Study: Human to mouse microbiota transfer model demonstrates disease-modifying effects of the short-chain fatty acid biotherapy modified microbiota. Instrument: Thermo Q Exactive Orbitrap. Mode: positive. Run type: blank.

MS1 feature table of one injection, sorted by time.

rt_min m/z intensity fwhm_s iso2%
17.97 240.144 9.9e4 17 -
17.99 277.731 1.1e5 32 -
17.99 142.123 9.7e4 247 -
17.99 384.816 9.4e4 33 -
18.01 340.832 1.4e5 7 -
18.01 340.204 1.3e5 10 -
18.01 242.911 1.2e5 40 -
18.02 342.859 1.0e5 30 -
18.04 434.814 1.3e5 27 -
18.04 317.173 8.3e4 9 -
18.05 234.918 2.9e5 42 -
18.05 226.937 2.1e5 35 -
18.05 224.114 1.0e5 72 -
18.05 326.884 1.0e5 47 -
18.05 227.199 9.5e4 11 -
18.05 556.752 9.5e4 9 -
18.07 212.057 1.2e5 22 -
18.07 296.919 1.0e5 48 -
18.07 357.283 8.7e4 49 -
18.07 326.852 8.7e4 45 -
18.09 260.912 1.5e5 35 -
18.10 292.909 1.3e5 41 -
18.10 212.123 1.1e5 21 -
18.12 203.107 1.3e5 17 -
18.12 182.154 1.0e5 23 -
18.12 318.901 9.8e4 41 -
18.12 154.948 8.4e4 42 -
18.13 308.886 2.4e5 46 -
18.13 180.940 8.4e4 37 -
18.15 220.920 1.4e5 19 -
18.15 166.108 9.0e4 91 -
18.17 236.897 2.0e5 47 -
18.17 302.869 1.8e5 44 -
18.17 111.056 9.0e4 23 -
18.17 117.079 8.6e4 39 -
18.18 98.071 9.1e4 48 -
18.20 168.947 3.4e5 48 -
18.20 200.121 2.1e5 15 -
18.20 407.232 1.2e5 25 -
18.20 263.911 1.1e5 33 -
18.20 212.136 9.0e4 7 -
18.21 340.303 2.5e5 32 -
18.25 340.190 1.8e5 24 -
18.25 212.061 1.3e5 21 -
18.26 368.842 1.4e5 17 -
18.28 340.341 1.1e5 12 -
18.28 474.805 1.0e5 25 -
18.29 186.945 3.5e5 46 -
18.29 240.132 8.6e4 115 -
18.29 92.071 8.3e4 37 -
18.31 250.094 2.5e5 92 -
18.31 320.835 1.4e5 39 -
18.31 313.176 9.2e4 15 -
18.31 398.325 8.3e4 9 -
18.32 117.085 2.6e5 53 -
18.32 340.316 1.7e5 60 -
18.44 286.860 1.3e5 41 -
18.44 272.096 1.3e5 222 -
18.45 340.328 1.8e5 11 -
18.45 340.180 1.5e5 10 -
18.45 212.057 1.3e5 10 -
18.47 212.129 1.9e5 12 -
18.47 212.068 1.0e5 12 -
18.48 186.075 9.0e4 39 -
18.48 142.051 9.0e4 20 -
18.50 348.257 1.1e5 28 -
18.50 328.876 8.7e4 11 -
18.50 313.176 8.6e4 11 -
18.50 362.242 8.5e4 22 -
18.52 410.825 1.2e5 30 -
18.53 239.923 3.0e5 91 -
18.53 254.863 1.2e5 38 -
18.53 339.870 1.2e5 195 -
18.53 212.123 1.2e5 19 -
18.53 129.103 9.8e4 308 -
18.55 111.039 1.1e5 25 -
18.55 162.126 9.0e4 13 -
18.56 212.079 1.5e5 8 -
18.56 428.792 1.1e5 18 -
18.58 300.845 9.2e4 29 -
18.60 270.886 2.6e5 90 -
18.60 264.868 1.1e5 85 -
18.61 380.820 1.1e5 46 -
18.63 340.192 2.2e5 10 -
18.63 340.339 1.6e5 9 -
18.63 212.062 1.6e5 7 -
18.63 212.135 1.5e5 5 -
18.63 453.410 1.2e5 41 -
18.63 426.800 1.2e5 42 -
18.66 234.186 1.2e5 75 -
18.66 346.845 1.1e5 52 -
18.66 228.123 8.2e4 97 -
18.68 220.887 1.9e5 72 -
18.68 212.112 1.7e5 18 -
18.69 236.986 1.6e5 33 -
18.69 339.265 1.0e5 64 -
18.71 238.889 3.4e5 148 -
18.71 180.895 2.6e5 68 -
18.71 306.852 2.3e5 38 -
18.71 158.913 1.5e5 29 -
18.71 442.768 1.3e5 30 -
18.71 216.907 9.6e4 46 -
18.71 356.801 9.3e4 30 -
18.72 297.898 2.3e5 24 -
18.72 195.959 9.2e4 47 -
18.74 340.828 2.5e5 32 -
18.75 128.144 3.9e5 53 -
18.75 240.957 3.0e5 56 -
18.75 446.792 9.7e4 48 -
18.75 548.735 9.1e4 37 -
18.77 202.998 2.2e5 34 -
18.77 217.941 1.8e5 36 -
18.77 223.946 1.8e5 53 -
18.77 244.024 1.1e5 16 -
18.77 240.906 9.5e4 25 -
18.77 375.837 9.0e4 37 -
18.77 502.783 8.5e4 6 -
18.79 398.804 1.2e5 22 -
18.79 170.082 9.1e4 169 -
18.79 540.737 8.5e4 24 -
18.80 260.002 2.5e5 38 -
18.80 88.076 2.3e5 189 -
18.80 278.863 1.3e5 29 -
18.80 238.144 1.0e5 203 -
18.80 357.283 9.2e4 96 -
18.82 224.980 1.9e5 53 -
18.82 340.204 1.4e5 15 -
18.82 250.189 1.0e5 82 -
18.82 212.068 9.2e4 8 -
18.83 319.880 2.0e5 29 -
18.83 404.819 1.2e5 20 -
18.83 212.176 9.1e4 63 -
18.83 374.803 8.4e4 32 -
18.85 199.931 2.6e5 40 -
18.85 177.949 1.6e5 29 -
18.85 341.862 1.6e5 30 -
18.85 257.933 1.5e5 22 -
18.85 322.826 1.1e5 41 -
18.87 382.838 1.9e5 20 -
18.87 376.821 9.3e4 15 -
18.87 284.222 8.6e4 15 -
18.88 212.079 1.4e5 11 -
18.88 212.123 1.1e5 24 -
18.88 453.292 9.6e4 7 -
18.88 221.008 8.7e4 26 -
18.88 240.144 8.3e4 57 -
18.90 212.129 1.8e5 18 -
18.90 292.942 1.3e5 26 -
18.91 340.217 3.3e5 246 -
18.91 227.152 1.1e5 44 -
18.91 233.915 8.8e4 23 -
18.93 420.785 1.6e5 27 -
18.93 340.332 1.5e5 9 -
18.96 343.155 8.6e4 67 -
18.98 212.112 1.6e5 29 -
18.98 239.150 9.6e4 253 -
18.98 302.899 9.0e4 18 -
19.01 198.897 3.4e5 86 -
19.01 340.338 1.8e5 3 -
19.01 340.192 1.7e5 6 -
19.01 227.139 1.0e5 33 -
19.01 121.966 8.8e4 42 -
19.01 142.117 8.4e4 20 -
19.03 222.911 1.7e5 106 -
19.09 304.860 3.5e5 115 -
19.09 344.310 8.2e4 9 -
19.12 313.176 9.2e4 48 -
19.15 90.055 1.3e5 173 -
19.17 340.192 2.7e5 15 -
19.17 132.077 1.2e5 33 -
19.17 299.713 8.3e4 9 -
19.18 344.853 1.4e5 75 -
19.18 310.878 1.2e5 64 -
19.20 404.809 9.2e4 133 -
19.22 340.904 8.7e4 38 -
19.23 307.213 1.5e5 25 -
19.23 155.118 1.3e5 109 -
19.23 340.339 1.2e5 11 -
19.23 173.129 8.9e4 68 -
19.23 169.134 8.5e4 45 -
19.26 370.832 1.1e5 97 -
19.28 182.154 8.7e4 19 -
19.30 240.110 1.9e5 78 -
19.30 302.566 1.1e5 11 -
19.31 202.109 1.7e5 71 -
19.33 277.180 2.0e5 187 -
19.33 199.130 1.2e5 36 -
19.33 472.378 1.1e5 39 -
19.33 262.144 9.6e4 38 -
19.34 343.307 2.1e5 88 -
19.34 250.892 9.8e4 74 -
19.36 340.718 1.2e5 23 -
19.36 359.736 8.7e4 11 -
19.38 212.068 1.3e5 26 -
19.38 318.900 9.3e4 73 -
19.39 418.291 9.8e4 12 -
19.39 453.292 9.2e4 11 -
19.41 340.328 2.3e5 12 -
19.42 212.129 2.0e5 10 -
19.44 140.093 2.5e5 54 -
